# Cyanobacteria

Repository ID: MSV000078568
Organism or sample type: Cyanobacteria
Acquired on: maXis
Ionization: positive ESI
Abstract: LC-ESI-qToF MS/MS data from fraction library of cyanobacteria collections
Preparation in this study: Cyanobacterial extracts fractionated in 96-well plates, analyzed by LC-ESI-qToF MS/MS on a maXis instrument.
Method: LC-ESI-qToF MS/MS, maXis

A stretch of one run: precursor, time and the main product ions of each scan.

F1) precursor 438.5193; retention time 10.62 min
HIGH: m/z 242.2876, 301.1685, 340.1821, 340.3601, 371.1627
MID: m/z 137.1301, 158.9724, 199.1740, 207.9016, 212.2370, 244.0766, 249.1490, 264.9415, 322.8732, 324.7677, 369.1673, 389.1935, 413.2974

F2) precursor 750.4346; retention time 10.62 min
HIGH: m/z 709.3784, 711.3799
MID: m/z 710.3840, 712.3807
LOW: m/z 158.9631, 226.9551, 362.9282, 494.5656, 524.7303, 591.0761, 631.4278, 653.3260, 677.3472, 683.4395, 693.3536, 695.3416, 713.3781

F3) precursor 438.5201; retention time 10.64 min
HIGH: m/z 184.9054, 212.2341, 217.2738, 223.8083, 228.8021, 242.9958, 277.1623, 279.1239, 303.3172, 358.1765, 360.3266, 371.1201, 371.1632, 375.2068, 392.4789, 436.4775, 436.7228
MID: m/z 346.7845

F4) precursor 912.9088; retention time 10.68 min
HIGH: m/z 494.5671
MID: m/z 226.9529, 495.5701, 496.5761, 909.6526
LOW: m/z 158.9708, 216.9225, 392.8853, 442.3015, 498.9113, 522.5838, 634.8820, 636.7706, 637.2679, 738.1147, 770.8522, 828.4838, 910.6485

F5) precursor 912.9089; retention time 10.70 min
HIGH: m/z 494.5681
MID: m/z 226.9483, 495.5687, 496.5743
LOW: m/z 149.0208, 158.9700, 174.9476, 226.9814, 374.8908, 475.4206, 497.5770, 522.5997, 523.6124, 558.5569, 648.8499, 779.5124, 835.6132, 909.6514

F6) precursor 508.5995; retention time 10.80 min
HIGH: m/z 256.2983, 284.2957, 308.8925, 371.1708, 441.3001, 468.2046, 470.2035, 505.5077
MID: m/z 184.8883, 218.9320, 249.1308, 256.2653, 257.2725, 323.0135, 368.4077, 437.3313, 469.1971, 477.2721

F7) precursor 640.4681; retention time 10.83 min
HIGH: m/z 226.9550
MID: m/z 185.1373, 214.1553, 216.9223, 233.1816, 359.2590, 361.1665, 401.7958, 404.9175, 439.1434, 542.6340, 606.3925, 614.3726, 628.8114, 637.3793, 637.9572, 638.4868, 638.9609

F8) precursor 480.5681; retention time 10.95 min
HIGH: m/z 441.2978
MID: m/z 146.1150, 252.8763, 256.2963, 257.3009, 280.9026, 283.3462, 284.8188, 291.2531, 338.1594, 364.7379, 403.3209, 416.3096, 434.9659, 438.4886, 442.3017, 476.3937, 477.3511

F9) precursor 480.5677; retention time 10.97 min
HIGH: m/z 141.1703, 226.9560, 240.2671, 256.2601, 264.8993, 277.1820, 311.1202, 379.7926, 436.9722, 441.2961, 442.3109, 444.3878, 464.5151, 475.0168, 477.3506, 478.7805
MID: m/z 258.2846, 296.3319

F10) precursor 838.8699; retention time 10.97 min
HIGH: m/z 226.9524
MID: m/z 158.9628, 217.1223, 322.8659, 362.9271, 430.9153, 454.3992, 470.3611, 494.5593, 498.9081, 566.8897, 567.8914, 583.2610, 599.4957, 634.8877, 702.8603, 770.8312, 800.3135

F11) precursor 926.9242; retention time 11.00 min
HIGH: m/z 494.5649
MID: m/z 226.9506, 320.8701, 495.5724
LOW: m/z 252.8759, 264.1678, 362.9175, 386.8491, 397.2045, 445.1979, 456.8547, 524.8300, 536.6365, 558.9801, 566.8829, 813.7582, 880.7755, 922.0126

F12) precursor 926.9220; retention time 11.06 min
HIGH: m/z 494.5658
MID: m/z 226.9493, 362.9180, 495.5660, 496.5668, 923.0164
LOW: m/z 158.9684, 191.1505, 200.9491, 216.9247, 268.2330, 355.2369, 516.9272, 520.5489, 522.5999, 584.2684, 755.2712, 826.2958

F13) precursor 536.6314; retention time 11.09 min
HIGH: m/z 155.1116, 264.9347, 265.9635, 282.3089, 284.3384, 492.5507, 520.5800, 521.5832, 534.5742
MID: m/z 227.9603, 268.3113, 277.1520, 283.3221, 286.3059, 345.7137, 404.9923, 494.5014, 534.6123

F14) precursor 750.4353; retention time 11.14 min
HIGH: m/z 709.3798, 710.3835, 711.3792
MID: m/z 712.3813
LOW: m/z 693.3467, 713.3828

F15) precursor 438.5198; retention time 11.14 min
HIGH: m/z 129.1077, 147.0807, 162.9106, 184.8916, 186.2212, 214.2521, 215.2523, 242.2965, 288.2843, 369.2697, 371.1568, 386.9852, 394.4438, 399.1654, 408.0534, 421.4075, 425.6753, 436.9088

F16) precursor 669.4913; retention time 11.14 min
HIGH: m/z 226.9505, 311.2894, 362.9236, 430.9165, 498.9077
MID: m/z 158.9642, 222.9986, 283.2694, 291.1128, 292.1868, 295.8655, 363.9463, 537.8992, 603.4577, 648.0626, 654.4670, 666.7073, 667.3928

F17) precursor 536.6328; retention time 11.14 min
HIGH: m/z 226.9539, 282.3105, 283.3150, 453.7876, 492.5423, 520.5829, 522.5905
MID: m/z 256.2683, 270.3148, 284.3271, 318.7943, 367.4057, 430.9060, 439.8048, 494.5538, 508.6609, 534.4503, 534.8420

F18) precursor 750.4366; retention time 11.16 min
HIGH: m/z 709.3804, 711.3800
MID: m/z 710.3834, 712.3834
LOW: m/z 693.3477, 713.3824

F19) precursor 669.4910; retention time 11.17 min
HIGH: m/z 226.9505, 362.9273, 430.9098
MID: m/z 103.0780, 158.9639, 239.2716, 283.2691, 326.8834, 330.2491, 401.9502, 499.9054, 530.8394, 599.1689, 631.4923, 664.5622, 666.4207, 666.9734, 667.4075

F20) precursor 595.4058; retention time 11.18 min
HIGH: m/z 497.2771
MID: m/z 226.9524, 252.8789, 320.8664, 362.9233, 441.2167, 492.5585, 494.5600, 498.2812, 499.2852, 553.3510
LOW: m/z 158.9662, 222.0549, 321.8510, 442.2086, 463.4288, 482.7688, 592.4565

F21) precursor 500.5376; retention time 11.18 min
HIGH: m/z 226.9509
MID: m/z 158.9652, 184.8862, 227.9549, 320.8620, 362.9260, 497.5754, 498.4856
LOW: m/z 228.9537, 247.2112, 252.8757, 255.2994, 300.9886, 382.3994, 388.8586, 456.3271, 496.2867, 498.5727

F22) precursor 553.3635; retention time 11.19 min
HIGH: m/z 497.2790
MID: m/z 498.2827, 550.6269
LOW: m/z 441.2159, 499.2861, 538.3065, 551.6357

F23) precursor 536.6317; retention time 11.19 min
HIGH: m/z 90.9785, 235.1369, 254.2893, 265.9604, 270.3143, 282.3157, 286.3385, 364.8018, 402.9926, 404.9125, 406.3876, 408.7823, 451.5063, 492.5579, 520.2085, 525.3185, 533.8264, 534.5894

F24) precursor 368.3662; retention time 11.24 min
HIGH: m/z 282.3153, 326.3409
MID: m/z 135.0500, 252.8761, 283.3198, 284.3251, 308.3297, 310.3557, 327.3468, 366.1483
LOW: m/z 121.9248, 126.1337, 152.1076, 287.7381, 307.7666, 313.3254, 326.3752, 329.1633

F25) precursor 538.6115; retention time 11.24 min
HIGH: m/z 536.6092
MID: m/z 282.3114
LOW: m/z 265.9610, 268.9346, 268.9749, 285.3326, 286.3083, 287.3133, 340.3843, 400.9101, 435.5136, 453.7805, 492.5473, 498.5067, 520.6312, 521.5854, 535.5922, 536.3387

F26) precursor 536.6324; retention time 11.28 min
HIGH: m/z 226.9504, 270.3166, 282.3151, 284.3270, 285.3326, 451.7854, 453.7845, 493.5587, 496.2350, 520.5731, 534.5680
MID: m/z 159.0200, 211.1944, 265.9665, 268.3089, 286.8202, 368.8307, 492.5485

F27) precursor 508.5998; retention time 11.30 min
HIGH: m/z 137.0462, 184.8905, 222.1203, 256.2841, 270.3084, 284.2975, 284.3316, 301.1719, 321.8834, 371.1581, 428.2218, 439.1567, 469.3367, 470.3307, 492.5545, 504.7466, 505.5170, 506.5446

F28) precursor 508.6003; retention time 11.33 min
HIGH: m/z 207.9878, 256.2671, 362.9456, 413.2854, 469.3304, 475.8199, 501.7644, 506.5392
MID: m/z 156.0775, 235.8761, 263.1047, 284.2981, 354.7984, 376.3179, 426.2721, 437.2398, 442.6738, 506.7609

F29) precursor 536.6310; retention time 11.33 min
HIGH: m/z 282.3168, 493.5436, 534.5891
MID: m/z 190.1640, 200.9503, 227.9599, 259.9185, 268.3028, 286.3054, 367.1664, 445.2695, 469.3258, 496.2517, 498.2454, 506.3891, 520.5828, 533.3497, 534.3157

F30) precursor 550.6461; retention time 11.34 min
HIGH: m/z 179.0623, 226.9559, 233.9027, 243.9492, 271.1289, 287.1519, 298.3521, 299.3546, 347.2553, 362.9249, 467.1727, 482.2972, 497.2770, 508.5369, 509.5607, 547.3940, 548.5804, 548.6262

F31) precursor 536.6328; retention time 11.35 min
HIGH: m/z 149.0985, 237.1800, 265.9665, 282.3140, 286.3103, 324.2156, 329.3820, 469.3314, 492.5564, 520.5911, 521.5953, 534.5928
MID: m/z 194.1255, 239.2410, 240.2579, 313.3781, 318.7931, 322.3049

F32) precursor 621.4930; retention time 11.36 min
HIGH: m/z 128.0159, 211.0592, 212.0611, 221.1514, 226.0887, 253.1127, 282.1478, 311.2899, 312.3290, 318.0458, 407.2789, 408.2741, 459.3509, 496.3688, 536.9871, 553.9147, 618.5022, 619.4280

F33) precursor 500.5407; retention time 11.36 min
HIGH: m/z 226.9526
MID: m/z 158.9653, 227.9573, 294.9372, 362.9276, 430.9120, 497.5714, 498.5758
LOW: m/z 229.9595, 266.9667, 288.9680, 298.9875, 321.8620, 365.0110, 388.8551, 456.8760, 460.4521, 497.8331

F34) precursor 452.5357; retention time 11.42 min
HIGH: m/z 157.1013, 228.2676, 230.2467, 242.2833, 257.3105, 260.0152, 268.8468, 282.3355, 285.1246, 285.3498, 371.1629, 395.2799, 413.2605, 416.3382, 419.3813, 450.4042, 450.4760, 450.9577

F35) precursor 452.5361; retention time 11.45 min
HIGH: m/z 180.9902, 182.1111, 205.9292, 226.9536, 228.2635, 240.0576, 243.2814, 260.0469, 274.2971, 315.1563, 371.1662, 375.3341, 387.0920, 423.4047, 449.3678, 450.2093, 450.3581, 450.4331

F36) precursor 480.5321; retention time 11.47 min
HIGH: m/z 256.2625
MID: m/z 113.1384, 122.0940, 135.1239, 188.0730, 228.2319, 257.2646, 264.0966, 270.3150, 271.8371, 328.3641, 350.7798, 374.3321, 410.7523, 416.2562, 441.2847, 477.3873, 478.5334

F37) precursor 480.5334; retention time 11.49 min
HIGH: m/z 226.9541, 228.2344, 229.2336, 256.2636
MID: m/z 81.1151, 225.2338, 238.2510, 258.2776, 285.3360, 288.2581, 301.1652, 312.3274, 326.3515, 350.1504, 371.1701, 393.1930, 441.3149, 465.5278

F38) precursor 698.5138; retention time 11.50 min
HIGH: m/z 226.9520, 430.9128
MID: m/z 144.1011, 161.1302, 190.0516, 292.9536, 296.9183, 312.3006, 401.3365, 406.0069, 443.8932, 460.4011, 498.9077, 504.3714, 564.9154, 566.8884, 696.5198, 696.6602

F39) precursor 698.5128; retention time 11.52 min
HIGH: m/z 226.9514, 430.9134, 498.8994, 566.8946
MID: m/z 158.9631, 216.9219, 243.1789, 299.1652, 362.9235, 467.8181, 476.8623, 558.8344, 634.8840, 669.4921, 687.9992, 696.0067, 696.4303, 696.6521

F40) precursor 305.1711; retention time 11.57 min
HIGH: m/z 210.8421, 303.1227
MID: m/z 235.1248, 238.9029, 265.1816

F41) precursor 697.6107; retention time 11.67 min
HIGH: m/z 158.9656, 190.0460, 226.9500, 243.1820, 251.2014, 294.9427, 301.1754, 311.2975, 359.1376, 415.3322, 430.9147, 457.3186, 521.5895, 557.5084, 594.1575, 695.4561
MID: m/z 200.0964, 402.3138

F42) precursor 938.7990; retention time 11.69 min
HIGH: m/z 226.9527
MID: m/z 268.9673, 347.2630, 362.9263, 431.9162, 491.3477, 494.5604, 496.5803, 498.9065, 503.1344, 511.3009, 566.8875, 693.2971, 702.8661, 837.6920, 935.5641
LOW: m/z 348.2205, 400.2212

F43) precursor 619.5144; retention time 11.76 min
HIGH: m/z 207.0982
MID: m/z 177.1274, 179.0666, 208.1018, 240.2579, 291.1902, 293.2091, 362.9248, 394.8954, 419.3600, 573.4879, 617.5737
LOW: m/z 127.1481, 292.1972, 305.8700, 321.2909, 519.0335, 582.3987

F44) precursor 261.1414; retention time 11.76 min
HIGH: m/z 81.8966, 100.9534, 131.9616, 150.0136, 170.1038, 190.9854, 200.8741, 259.1086, 259.2837

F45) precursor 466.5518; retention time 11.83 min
HIGH: m/z 158.9630, 197.9705, 216.9185, 240.2760, 242.2792, 265.9582, 463.3982, 464.2769, 464.3142, 464.5158
MID: m/z 134.9987, 156.1915, 277.2710, 284.8212, 381.1973, 428.3363, 436.3518, 463.7796

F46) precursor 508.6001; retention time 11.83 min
HIGH: m/z 132.9853, 158.9607, 188.1009, 226.9548, 243.9424, 256.3063, 271.0791, 288.3168, 380.7311, 439.1477, 444.1018, 464.5239, 466.4950, 467.4864, 502.2850, 505.3118, 506.3487, 506.5368

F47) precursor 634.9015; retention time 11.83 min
HIGH: m/z 158.9654, 226.9526, 362.9264
MID: m/z 90.9740, 320.8837, 430.9140, 498.8995, 536.5715, 538.6031, 569.3043, 571.4891, 631.4396
LOW: m/z 237.1120, 239.9737, 363.2520, 415.2815, 495.5592, 631.5615

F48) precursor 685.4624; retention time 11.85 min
HIGH: m/z 158.9652, 362.9221, 683.4304
MID: m/z 216.9337, 226.9537, 272.2115, 353.1997, 426.2435, 442.2428, 486.9766, 512.2687, 538.3626, 641.4446, 649.4130, 664.4786, 671.5229, 681.3990, 682.6859

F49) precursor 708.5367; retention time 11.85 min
HIGH: m/z 495.2675, 496.2704, 551.3273, 663.4539, 664.4611
MID: m/z 158.9675, 226.9526, 383.1302, 439.2043, 440.2127, 497.2812, 552.3344, 553.3455, 607.3904, 609.4110, 651.8801, 665.4647, 705.4668

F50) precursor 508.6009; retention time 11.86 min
HIGH: m/z 215.0939, 240.2612, 243.1170, 256.2578, 265.1912, 270.2711, 272.0113, 284.2993, 308.9444, 344.2099, 427.2590, 437.2356, 439.1520, 464.5253, 467.4956, 470.3251, 506.5261, 506.5652

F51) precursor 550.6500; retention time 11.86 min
HIGH: m/z 149.0889, 207.0972, 226.9525, 238.2541, 254.2824, 265.9663, 298.3443, 357.1755, 362.9193, 378.3787, 393.3904, 404.2324, 425.2251, 522.3719, 547.8380, 548.3365, 548.4250, 548.5901

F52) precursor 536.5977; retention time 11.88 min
HIGH: m/z 284.2954
MID: m/z 132.9882, 178.9588, 226.9535, 265.9635, 282.3158, 283.3191, 284.3525, 285.3139, 286.3103, 312.3362, 475.9209, 492.5482, 494.5320, 520.5830, 533.5490, 533.8708, 534.5662

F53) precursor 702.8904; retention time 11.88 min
HIGH: m/z 226.9516, 430.9156, 495.2679
MID: m/z 129.1039, 158.9660, 227.9635, 294.9384, 362.9320, 439.2169, 551.3273, 566.8836, 567.8948, 583.3517, 663.4554, 698.9927, 699.4911, 699.5973, 702.8855

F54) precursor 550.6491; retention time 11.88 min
HIGH: m/z 149.0940, 155.0824, 226.9568, 298.3335, 481.2644, 548.5677, 548.6144
MID: m/z 188.9807, 207.1080, 221.1106, 276.9311, 282.3167, 287.1515, 299.3513, 345.2378, 407.1916, 482.2721, 547.4478

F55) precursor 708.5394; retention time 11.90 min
HIGH: m/z 495.2667, 663.4539, 664.4550
MID: m/z 439.2020, 496.2697, 551.3288, 552.3303, 607.3914, 665.4538
LOW: m/z 383.1400, 440.2021, 497.2705, 553.3317, 608.3948, 609.3964

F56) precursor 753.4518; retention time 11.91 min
HIGH: m/z 685.4359, 686.4389
MID: m/z 226.9488, 336.9301, 687.4376, 688.4539, 709.3741, 710.3884, 711.3841
LOW: m/z 420.2529, 618.5117, 672.4713, 685.7325, 686.5840, 698.6813, 703.8514, 745.9908, 751.5892

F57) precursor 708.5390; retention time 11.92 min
HIGH: m/z 495.2645, 663.4529, 664.4560
MID: m/z 439.2018, 496.2706, 551.3284, 552.3298, 607.3898
LOW: m/z 383.1400, 440.2066, 497.2695, 608.3939, 665.4566

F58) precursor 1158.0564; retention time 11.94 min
HIGH: m/z 494.5649, 495.5689
MID: m/z 496.5651
LOW: m/z 226.9485, 270.9842, 357.0693, 362.9243, 430.9104, 490.3894, 495.2935, 497.2798, 498.9588, 510.1435, 566.9215, 603.4630, 675.8396, 685.4301, 893.1676

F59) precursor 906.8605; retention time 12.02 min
HIGH: m/z 226.9510
MID: m/z 116.0698, 158.9653, 200.9528, 227.9550, 362.9262, 430.9100, 442.9621, 498.8976, 566.9597, 593.2983, 634.8807, 702.8659, 770.8379, 838.8520, 843.5987, 903.5746, 903.6344

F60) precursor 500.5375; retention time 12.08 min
HIGH: m/z 226.9514
MID: m/z 158.9636, 362.9279, 497.5682
LOW: m/z 90.9765, 135.0520, 157.1382, 184.8845, 227.9537, 255.1529, 256.2986, 294.9391, 320.8660, 339.1398, 497.3287, 497.4742, 498.3244, 498.5215
